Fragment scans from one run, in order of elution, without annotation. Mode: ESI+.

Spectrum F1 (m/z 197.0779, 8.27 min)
strong (>30%): 72.9372 87.9603 95.0817 96.9600 116.9764 120.9546 156.8970
medium (5-30%): 71.9493 100.0802 114.0636 123.1167
weak (<5%): 88.0080 120.9898 121.0166

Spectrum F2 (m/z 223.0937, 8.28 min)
strong (>30%): 69.0696 70.9565 84.9590 95.9525 96.9361 97.9462 123.0097 149.0236 156.8878
medium (5-30%): 98.9762 111.9702 140.8946 151.9184 188.1439

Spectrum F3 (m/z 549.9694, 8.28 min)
strong (>30%): 136.0598 192.0533 437.7724 451.7131 493.1759 497.9154
medium (5-30%): 257.2086 318.3046 378.9246 419.7144 437.1614 466.5089 475.7215 497.8396

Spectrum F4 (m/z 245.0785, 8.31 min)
strong (>30%): 84.0788 108.0427 123.0088 135.9551 154.9017 171.0365 200.9261 202.1231 209.9858
medium (5-30%): 76.9257 96.9347 156.8636 183.0853 229.8718

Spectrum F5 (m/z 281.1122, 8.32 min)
strong (>30%): 70.0283 74.9318 195.9731
medium (5-30%): 74.9686 97.9695 129.0198 168.1368 196.0027 222.9643 234.9155

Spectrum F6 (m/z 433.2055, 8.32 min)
strong (>30%): 72.0794 83.0855 343.8570 394.7744
medium (5-30%): 136.0630 185.0356 343.9532 354.6783 375.7162 378.8176 417.8343
weak (<5%): 204.7620 270.0990 397.1746

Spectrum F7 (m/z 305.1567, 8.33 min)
strong (>30%): 60.0454 63.8950 84.9579 113.9623 129.9331 130.0509 140.9833 263.7716
medium (5-30%): 60.0857 84.9764 121.0970 141.0172 230.9282 246.1057

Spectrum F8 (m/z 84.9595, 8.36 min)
strong (>30%): 61.3309

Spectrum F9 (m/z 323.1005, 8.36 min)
strong (>30%): 135.0264 145.0175 178.9387 189.0460 190.1171 231.0560 266.8790 277.0938 278.3269
medium (5-30%): 145.1078 161.0154 266.1407 284.8651 286.0514

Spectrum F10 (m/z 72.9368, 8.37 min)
strong (>30%): 65.9252

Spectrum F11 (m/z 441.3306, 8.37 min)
strong (>30%): 344.4086 441.3304
medium (5-30%): 136.0615 139.8834 141.1449 212.0011 258.9262 272.8961 276.9690 312.9170 328.7820 342.2461 373.7410 384.7183

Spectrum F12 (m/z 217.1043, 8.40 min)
strong (>30%): 82.9799 83.0477 93.9003 99.0435 130.9997 135.8684 135.8826 136.9292 167.8952 200.0363 217.1035
medium (5-30%): 100.9657 111.0450 198.9303

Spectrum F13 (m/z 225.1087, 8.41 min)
strong (>30%): 94.9732 96.9725 115.9651 156.8887
medium (5-30%): 73.0305 82.9790 96.9897 100.9434 108.0168 131.0087 153.9905 185.8966 207.0988
weak (<5%): 68.0929

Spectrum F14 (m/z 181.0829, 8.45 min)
strong (>30%): 97.9683
medium (5-30%): 67.9353 82.9598 93.9735 94.9662 98.9703 100.9323 132.9510 136.0770
weak (<5%): 65.0383 89.0625 95.9723 98.0059 122.9538

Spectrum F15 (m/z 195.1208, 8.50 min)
strong (>30%): 74.9287 84.9592 89.0598 100.9498 106.9543 134.0970 138.9599 181.0622
medium (5-30%): 67.9341 89.0883 124.9610 134.1298
weak (<5%): 89.1047 181.1302

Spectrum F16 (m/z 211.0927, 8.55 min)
strong (>30%): 104.9557 111.0389 122.9705 124.9677 133.0845 152.9770 162.9769 169.0397 202.0928
medium (5-30%): 120.9537 136.9287 142.9059
weak (<5%): 105.0942 111.0760

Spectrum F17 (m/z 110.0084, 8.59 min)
strong (>30%): 67.0240 68.9818 70.9799 81.9373
medium (5-30%): 71.0018
weak (<5%): 63.0335 67.0538 67.0652 81.9758

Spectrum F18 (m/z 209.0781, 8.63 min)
strong (>30%): 82.0270 84.9586
medium (5-30%): 82.0656 83.9734 85.0662 97.1093 150.9052
weak (<5%): 84.9957 85.0117 127.0842

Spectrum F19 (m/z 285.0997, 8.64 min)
strong (>30%): 72.9505 84.9610 90.9762 124.9900 128.0677 140.9690 146.9358 171.8635 175.1160 183.1461 208.8832 269.8333
medium (5-30%): 84.0437 95.0820

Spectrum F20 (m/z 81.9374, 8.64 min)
strong (>30%): 81.9365
medium (5-30%): 81.9622
weak (<5%): 81.9842

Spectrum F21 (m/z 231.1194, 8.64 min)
strong (>30%): 84.9589 105.0655 128.0674 132.1028 132.9033 136.9289 141.9911 150.0738 151.8620 156.8877 157.8969 190.9313 231.1186
medium (5-30%): 144.9143

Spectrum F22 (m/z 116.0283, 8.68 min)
strong (>30%): 69.9805 70.9381 72.9872
medium (5-30%): 62.9645 75.8818 88.9804
weak (<5%): 73.0360

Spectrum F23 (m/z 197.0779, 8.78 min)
strong (>30%): 85.9413 96.9587 108.9587 113.9630 137.0965 180.9177
medium (5-30%): 113.9918 114.0909 123.9063 126.9048 127.0132 137.1496
weak (<5%): 180.9578

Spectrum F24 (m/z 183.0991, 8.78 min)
strong (>30%): 97.9681
medium (5-30%): 70.9558 84.9586 96.9355 98.9685 99.9675 139.9850 142.0008
weak (<5%): 74.9509 84.0785 85.9415 99.0416 101.9485 114.9483

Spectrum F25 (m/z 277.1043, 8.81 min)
strong (>30%): 103.0504 115.0038 138.0922 145.0144 185.8802 189.8664 209.9634 215.1366 233.0756 238.8165
medium (5-30%): 84.9572 110.0051 122.0944 231.0517

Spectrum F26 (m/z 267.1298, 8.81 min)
strong (>30%): 80.9476 100.9911 160.9172 184.8842 188.9082 209.0400 232.8985 233.2314 267.1284
medium (5-30%): 76.9279 124.1119 226.8356 232.9838 238.9425

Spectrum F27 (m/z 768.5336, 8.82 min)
strong (>30%): 429.8240 548.6732 549.2347 727.6512 750.7646 768.5279
medium (5-30%): 325.1940 334.7142 541.8865 608.6951 654.7685 654.9605 727.0380 727.6889

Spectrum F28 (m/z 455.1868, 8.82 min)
strong (>30%): 299.7546 331.9358 340.8571 381.8864 412.1469
medium (5-30%): 237.9088 349.8947 359.1140 369.1175 408.8512 420.7336 422.7018
weak (<5%): 299.7997 381.9986

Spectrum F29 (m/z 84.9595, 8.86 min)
strong (>30%): 62.6612

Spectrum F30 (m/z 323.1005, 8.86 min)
strong (>30%): 86.0971 145.0170 185.8319 189.0410 233.0712 236.9114 241.8451 277.0922 278.0995
medium (5-30%): 60.0426 146.0497 230.8444 248.0558 249.0012

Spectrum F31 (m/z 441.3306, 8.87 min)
strong (>30%): 102.0894 114.1152 140.1432 218.8933 296.8267 322.3115 366.7146 441.3275
medium (5-30%): 166.0452 340.8451 360.8541 366.8190 371.1222 424.7712

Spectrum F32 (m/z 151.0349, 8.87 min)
strong (>30%): 66.0184 67.0195 68.9827
medium (5-30%): 65.0941 84.9351 122.9678 123.0325
weak (<5%): 69.0146

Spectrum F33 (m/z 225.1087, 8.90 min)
strong (>30%): 98.9619 139.0054 140.0809 152.9983 153.9083 166.9962 185.0100 225.1068
medium (5-30%): 98.9921 124.9172 152.9414 153.0497 153.9350 167.0300

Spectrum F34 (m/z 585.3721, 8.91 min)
strong (>30%): 585.3722
medium (5-30%): 67.0540 184.1717 185.1691 285.1872 385.2634 465.8499 485.2872
weak (<5%): 109.1412 136.0604 284.1784 420.8703 544.9706 556.8539

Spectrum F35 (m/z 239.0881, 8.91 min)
strong (>30%): 89.0596 103.0375 113.9623 138.0929 143.9955 151.0578 183.0670 239.0879
medium (5-30%): 84.9572 90.0623 114.0658 135.0129 144.0193 209.1508

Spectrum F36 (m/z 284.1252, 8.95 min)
strong (>30%): 86.0585 86.0953 111.0774 196.9160 207.0293 235.8559 268.9074
medium (5-30%): 93.9733 148.8737 153.0199 156.8667 225.1371 229.9459 248.9119

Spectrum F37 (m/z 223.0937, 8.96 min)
strong (>30%): 95.0493 96.9608 101.9477 108.0879 135.0892 137.9608 141.9585 194.9189
medium (5-30%): 108.1299 137.0947 139.0044 149.0233 178.0734 192.8867

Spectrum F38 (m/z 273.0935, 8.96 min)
strong (>30%): 77.0390 155.0663 164.8743 230.1257 273.0914
medium (5-30%): 85.0873 87.9781 164.9091 164.9292 173.0764 248.0846
weak (<5%): 207.0584

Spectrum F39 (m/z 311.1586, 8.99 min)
strong (>30%): 213.0842 311.1576
medium (5-30%): 69.0428 74.9311 112.0870 113.0582 140.0566 145.0595 168.0873 169.0891 196.9128 210.8755 245.9062 267.1173

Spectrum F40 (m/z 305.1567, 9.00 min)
strong (>30%): 71.0485 84.9604 178.8896 253.8219 288.0969 305.1565
medium (5-30%): 70.0028 71.0719 71.0868 102.0079 253.8869

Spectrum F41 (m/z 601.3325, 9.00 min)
strong (>30%): 98.0954 226.9518 310.1721 311.1766 397.0256 404.9375 407.2273 408.2206 519.1627 519.7136 567.6417 586.1081
medium (5-30%): 536.7952 568.6645

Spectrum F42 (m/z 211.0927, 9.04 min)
strong (>30%): 84.9597 93.9742 96.9604 113.9392 128.9514 131.9265 138.9609 152.0108 152.9771 153.0181
medium (5-30%): 77.9156 123.1658 153.0401 194.9943

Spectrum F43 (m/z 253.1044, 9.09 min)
strong (>30%): 84.9589 89.0588 116.9229 151.0955 170.9287 171.1145 195.1329 208.9780 253.1020
medium (5-30%): 180.0940
weak (<5%): 151.1446 165.2135 209.0249

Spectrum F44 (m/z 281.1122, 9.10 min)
strong (>30%): 188.9379 205.0844 214.9154 236.9207 265.0678
medium (5-30%): 128.1661 163.1424 207.9720 209.8287 214.9519 225.1085 252.2059 253.8760 269.7239

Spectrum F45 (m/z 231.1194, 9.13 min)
strong (>30%): 84.9602 98.9986 172.9325 176.9255 231.1187
medium (5-30%): 80.9835 116.9601 178.9617 227.1768
weak (<5%): 99.0474 117.0088 176.9702 179.0125

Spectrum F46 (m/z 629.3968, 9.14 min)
strong (>30%): 184.1667 448.8213 488.2479 498.8279 613.9826 629.3992
medium (5-30%): 98.0167 123.9389 328.2062 385.2628 512.7654 522.7783 563.6254 584.3323

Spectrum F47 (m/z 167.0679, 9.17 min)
strong (>30%): 84.9597
medium (5-30%): 81.9478 85.9655 86.0318
weak (<5%): 95.1251

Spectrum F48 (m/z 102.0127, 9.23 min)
strong (>30%): 60.9868 62.9813
medium (5-30%): 84.9584
weak (<5%): 61.0184 61.0362 63.0037

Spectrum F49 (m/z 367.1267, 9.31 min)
strong (>30%): 233.0705 321.1205
medium (5-30%): 100.9884 138.9701 145.0151 189.0411 190.0419 215.0565 234.0696 260.8429 269.1092 277.0943 278.0919 322.1270

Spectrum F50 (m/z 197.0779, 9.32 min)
strong (>30%): 87.9575 96.9579 154.0754 180.9184
medium (5-30%): 76.0814 96.9962 100.9653 112.9569 114.0137
weak (<5%): 180.9624

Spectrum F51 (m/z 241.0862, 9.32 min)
strong (>30%): 102.0891 114.0354 126.0881 202.1068
medium (5-30%): 60.0537 110.0708 110.9757 114.0750 125.9747 157.8666 232.8677
weak (<5%): 85.0824 94.9581 102.1266

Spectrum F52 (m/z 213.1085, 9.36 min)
strong (>30%): 68.0475 124.9720 127.0155 170.9236
medium (5-30%): 85.9541 123.9647 125.0043 170.9603
weak (<5%): 68.0891 170.9819

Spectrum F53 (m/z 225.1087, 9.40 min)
strong (>30%): 97.0642 113.9603 116.1042 133.0863 167.0940 225.1092
medium (5-30%): 90.9743 98.9602 125.0544 149.0166 152.1051 153.9768 157.0614 166.9756

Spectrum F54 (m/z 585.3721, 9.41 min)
strong (>30%): 184.1656 316.8666 502.2024 585.3695
medium (5-30%): 85.0622 102.0886 191.0192 204.1073 215.1186 458.0426 467.3456 486.3525 518.7535 522.2698

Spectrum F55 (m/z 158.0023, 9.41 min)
strong (>30%): 72.9363 72.9855 100.9938 145.0166
medium (5-30%): 60.9847 73.9366 73.9888 84.9575 95.0238 95.0869 116.9746 121.0866 124.9903 127.0053

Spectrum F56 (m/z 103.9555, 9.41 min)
strong (>30%): 65.0370 75.3796
medium (5-30%): 65.0632 75.3893

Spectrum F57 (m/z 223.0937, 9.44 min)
strong (>30%): 86.0962 96.9613 97.9896 139.0065 149.0201 206.1174 223.0929
medium (5-30%): 93.0671 97.9458 133.0702 151.9233 176.8222 188.9070 190.9831

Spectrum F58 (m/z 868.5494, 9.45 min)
strong (>30%): 226.9502 868.5488
medium (5-30%): 137.0335 148.9712 432.7864 598.2703 665.8374 709.6263 769.5254 836.0849 849.2812 852.6402
weak (<5%): 564.1439 632.7879

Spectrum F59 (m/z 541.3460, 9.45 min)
strong (>30%): 541.3478
medium (5-30%): 135.0795 150.8456 191.0222 202.1070 222.1399 226.9485 283.1147 408.8482 408.9146 435.7822 480.2693 496.8737 505.8707

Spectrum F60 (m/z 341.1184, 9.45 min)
strong (>30%): 136.0583 189.0430 205.0789 225.1087 226.8981 238.8595 250.1147 259.0164 274.2636 282.9299 299.0770 325.1537
medium (5-30%): 140.1394 178.0038

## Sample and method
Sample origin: Homo sapiens
Instrument: 6540 Q-TOF LC/MS
Time: 16 h
Material: MAIT cells (CD161+ TCR Va7.2+), intracellular extract
Treatment: anti-CD3/CD28 antibodies
Project: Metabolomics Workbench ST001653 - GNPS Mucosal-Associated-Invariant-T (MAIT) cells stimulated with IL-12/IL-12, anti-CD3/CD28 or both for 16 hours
